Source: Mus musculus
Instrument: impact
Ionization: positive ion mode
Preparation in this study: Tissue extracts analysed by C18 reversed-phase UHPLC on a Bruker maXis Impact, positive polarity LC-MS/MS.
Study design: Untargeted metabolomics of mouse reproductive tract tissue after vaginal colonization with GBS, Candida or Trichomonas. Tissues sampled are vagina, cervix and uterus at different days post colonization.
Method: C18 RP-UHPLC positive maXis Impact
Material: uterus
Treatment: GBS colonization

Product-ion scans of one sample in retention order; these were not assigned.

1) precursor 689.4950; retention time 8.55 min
|M/Z|height|
|:-:|:-:|
|184.071|8.28|
|216.920|3.26|
|309.278|2.34|
|311.294|3.83|
|353.226|9.10|
|409.250|4.23|
|685.462|3.21|
|686.466|25.83|
|687.473|17.85|
|689.495|100.00|

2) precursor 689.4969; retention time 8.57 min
|M/Z|height|
|:-:|:-:|
|184.070|12.43|
|353.222|2.06|
|354.234|2.39|
|409.220|1.88|
|409.253|3.65|
|685.467|2.52|
|686.469|18.90|
|687.473|13.23|
|689.494|100.00|

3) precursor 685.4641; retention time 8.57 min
|M/Z|height|
|:-:|:-:|
|184.072|17.37|
|283.264|20.18|
|297.280|65.82|
|298.280|17.47|
|311.293|100.00|
|312.295|17.93|
|313.299|5.00|
|333.203|5.92|
|337.268|5.92|
|398.354|6.95|
|491.375|4.90|
|682.633|46.26|
|683.443|14.29|
|683.639|24.00|
|685.463|84.62|

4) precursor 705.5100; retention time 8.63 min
|M/Z|height|
|:-:|:-:|
|86.098|4.35|
|158.966|4.88|
|184.071|56.25|
|226.950|18.07|
|362.917|4.93|
|703.463|7.06|
|705.509|100.00|

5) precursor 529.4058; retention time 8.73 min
|M/Z|height|
|:-:|:-:|
|143.105|13.01|
|184.071|3.25|
|311.294|12.27|
|312.296|4.74|
|529.406|100.00|

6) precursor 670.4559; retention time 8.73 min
|M/Z|height|
|:-:|:-:|
|128.952|1.87|
|184.072|4.93|
|283.259|11.32|
|284.260|2.64|
|311.290|7.40|
|312.299|2.10|
|414.254|1.64|
|447.287|1.87|
|621.425|1.66|
|622.029|7.76|
|623.040|2.14|
|668.429|2.02|
|668.617|7.32|
|670.454|100.00|

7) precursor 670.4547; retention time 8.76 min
|M/Z|height|
|:-:|:-:|
|184.071|5.76|
|283.260|9.33|
|284.259|1.77|
|311.294|9.46|
|312.295|3.92|
|622.026|7.03|
|667.453|2.05|
|668.616|4.72|
|670.455|100.00|

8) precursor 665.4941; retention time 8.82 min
|M/Z|height|
|:-:|:-:|
|184.071|6.41|
|226.952|3.39|
|283.259|3.45|
|311.292|5.55|
|313.267|3.75|
|353.229|10.58|
|409.254|5.69|
|622.016|6.69|
|663.478|3.99|
|665.495|100.00|

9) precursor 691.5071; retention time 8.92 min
|M/Z|height|
|:-:|:-:|
|184.070|1.98|
|309.277|0.58|
|311.291|3.69|
|339.290|1.13|
|353.225|4.96|
|354.231|0.98|
|409.253|3.77|
|410.258|0.74|
|505.339|0.59|
|621.409|0.53|
|687.952|0.53|
|688.481|5.46|
|688.785|0.64|
|689.114|1.18|
|689.488|6.12|
|691.509|100.00|

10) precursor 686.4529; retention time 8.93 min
|M/Z|height|
|:-:|:-:|
|144.077|3.61|
|184.073|8.59|
|227.126|4.59|
|283.260|13.04|
|284.264|5.40|
|297.277|20.16|
|298.283|17.28|
|311.290|33.05|
|312.295|16.12|
|319.224|3.43|
|339.287|13.04|
|347.180|2.87|
|353.224|8.87|
|369.260|2.66|
|375.247|5.22|
|389.241|4.14|
|409.259|2.91|
|493.383|4.94|
|494.393|3.01|
|533.409|3.68|
|682.632|4.73|
|683.446|19.02|
|683.640|16.47|
|683.764|2.66|
|684.452|11.71|
|684.633|5.26|
|686.458|100.00|

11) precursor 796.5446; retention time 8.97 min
|M/Z|height|
|:-:|:-:|
|146.980|7.23|
|184.071|100.00|
|185.074|3.57|
|611.462|3.89|
|613.478|19.78|
|614.481|5.35|
|737.469|13.37|
|738.475|4.61|
|780.551|4.16|
|794.533|10.49|
|795.036|8.17|
|796.542|14.00|

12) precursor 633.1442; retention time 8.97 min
|M/Z|height|
|:-:|:-:|
|158.966|5.07|
|223.061|18.84|
|224.063|5.40|
|225.057|14.79|
|226.948|10.01|
|227.034|4.99|
|283.045|3.54|
|287.003|6.38|
|299.059|5.65|
|300.061|9.11|
|301.056|7.75|
|303.017|3.50|
|329.239|5.69|
|351.216|3.54|
|355.070|16.93|
|357.065|30.86|
|358.066|7.87|
|359.025|5.98|
|360.028|4.53|
|361.023|4.33|
|371.089|4.00|
|373.089|5.07|
|630.082|14.29|
|630.410|18.96|
|630.748|8.36|
|631.401|3.67|
|631.448|6.26|
|633.145|100.00|

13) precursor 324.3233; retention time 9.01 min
|M/Z|height|
|:-:|:-:|
|72.045|2.81|
|306.312|20.06|
|324.324|100.00|

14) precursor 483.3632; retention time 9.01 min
|M/Z|height|
|:-:|:-:|
|85.028|26.05|
|367.352|33.25|
|368.357|4.41|
|483.363|100.00|

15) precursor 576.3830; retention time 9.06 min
|M/Z|height|
|:-:|:-:|
|184.072|9.40|
|208.114|15.17|
|573.434|7.53|
|576.383|100.00|

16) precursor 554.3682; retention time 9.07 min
|M/Z|height|
|:-:|:-:|
|158.960|6.20|
|184.070|4.50|
|264.266|4.27|
|551.375|5.23|
|551.627|9.34|
|552.410|4.15|
|554.368|100.00|

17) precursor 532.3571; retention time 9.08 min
|M/Z|height|
|:-:|:-:|
|90.977|3.75|
|158.964|9.17|
|242.846|3.83|
|530.332|5.42|
|532.356|100.00|

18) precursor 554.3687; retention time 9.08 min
|M/Z|height|
|:-:|:-:|
|158.961|5.27|
|184.072|10.08|
|216.922|6.52|
|226.948|10.08|
|551.634|18.07|
|554.369|100.00|

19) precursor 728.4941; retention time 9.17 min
|M/Z|height|
|:-:|:-:|
|184.071|26.88|
|320.862|2.05|
|388.850|2.15|
|389.244|1.26|
|447.288|1.54|
|585.483|1.95|
|725.474|2.83|
|726.492|2.13|
|728.492|100.00|

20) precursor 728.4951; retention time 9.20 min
|M/Z|height|
|:-:|:-:|
|184.071|33.54|
|185.070|2.17|
|186.124|1.99|
|226.949|2.31|
|320.858|2.82|
|339.289|3.65|
|341.300|2.44|
|388.846|2.33|
|456.829|1.72|
|679.448|1.86|
|726.504|2.87|
|728.492|100.00|

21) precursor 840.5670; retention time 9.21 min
|M/Z|height|
|:-:|:-:|
|184.071|100.00|
|185.075|3.92|
|226.948|4.57|
|655.484|3.41|
|657.502|11.87|
|658.504|5.93|
|779.479|4.10|
|781.496|13.90|
|782.499|7.12|
|838.550|5.09|
|840.567|13.92|

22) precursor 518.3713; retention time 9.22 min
|M/Z|height|
|:-:|:-:|
|249.064|3.07|
|305.126|23.90|
|306.132|4.51|
|361.189|100.00|
|362.193|23.74|
|363.196|3.14|
|417.251|56.20|
|418.254|15.81|
|451.372|5.58|
|473.315|26.49|
|474.316|9.11|

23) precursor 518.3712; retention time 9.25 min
|M/Z|height|
|:-:|:-:|
|249.065|4.24|
|270.311|6.48|
|305.127|26.78|
|306.126|5.44|
|361.189|100.00|
|362.191|23.63|
|363.197|3.45|
|417.252|52.10|
|418.255|18.88|
|451.371|5.90|
|473.314|29.64|
|474.320|6.72|
|475.325|3.05|

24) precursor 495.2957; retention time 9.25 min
|M/Z|height|
|:-:|:-:|
|90.977|11.94|
|158.963|23.30|
|184.073|3.03|
|184.886|9.44|
|226.946|6.89|
|495.296|100.00|

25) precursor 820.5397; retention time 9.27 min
|M/Z|height|
|:-:|:-:|
|146.980|3.55|
|184.071|100.00|
|185.073|4.46|
|637.474|11.30|
|638.478|5.78|
|639.489|4.69|
|761.469|11.52|
|762.471|5.74|
|763.476|4.04|
|817.581|3.11|
|818.585|6.52|
|820.543|10.44|

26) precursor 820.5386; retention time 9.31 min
|M/Z|height|
|:-:|:-:|
|86.096|3.19|
|184.071|100.00|
|185.074|7.42|
|637.474|15.44|
|638.478|6.80|
|639.486|3.03|
|761.470|15.97|
|762.470|6.96|
|763.480|4.35|
|817.570|4.14|
|818.591|4.81|
|820.538|10.80|

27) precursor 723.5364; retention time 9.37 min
|M/Z|height|
|:-:|:-:|
|86.097|11.72|
|146.980|25.83|
|184.071|62.06|
|185.074|4.45|
|226.948|7.03|
|359.256|6.29|
|518.484|7.62|
|519.433|5.25|
|540.472|100.00|
|541.430|9.65|
|541.474|50.54|
|542.487|6.98|
|664.459|77.49|
|665.465|32.25|
|666.474|8.61|
|698.133|5.99|
|698.458|7.28|
|698.797|6.48|
|720.481|5.44|
|720.515|5.15|
|721.528|5.69|
|723.534|57.03|

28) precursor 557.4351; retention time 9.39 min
|M/Z|height|
|:-:|:-:|
|80.952|4.11|
|90.978|5.13|
|158.960|6.81|
|171.136|7.87|
|199.165|20.90|
|200.168|3.93|
|216.923|8.84|
|218.919|4.29|
|226.949|13.12|
|227.198|15.11|
|255.230|9.37|
|283.261|21.79|
|284.259|4.20|
|311.288|9.33|
|557.433|100.00|

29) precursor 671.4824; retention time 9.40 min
|M/Z|height|
|:-:|:-:|
|158.963|2.77|
|184.071|7.51|
|226.947|4.85|
|265.959|2.56|
|283.259|8.89|
|311.290|8.97|
|312.294|3.46|
|313.269|2.49|
|335.212|8.64|
|391.241|2.79|
|507.401|3.15|
|668.616|3.87|
|668.768|20.32|
|669.105|16.02|
|669.248|2.20|
|669.449|22.94|
|669.722|1.97|
|669.778|6.54|
|671.480|100.00|

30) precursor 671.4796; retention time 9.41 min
|M/Z|height|
|:-:|:-:|
|184.072|10.13|
|200.948|2.23|
|226.946|5.00|
|283.258|8.20|
|311.293|7.73|
|312.291|2.23|
|335.215|12.83|
|391.240|3.42|
|543.358|1.96|
|623.030|2.60|
|668.458|2.53|
|668.773|15.53|
|669.107|22.29|
|669.447|17.11|
|669.783|6.27|
|671.480|100.00|
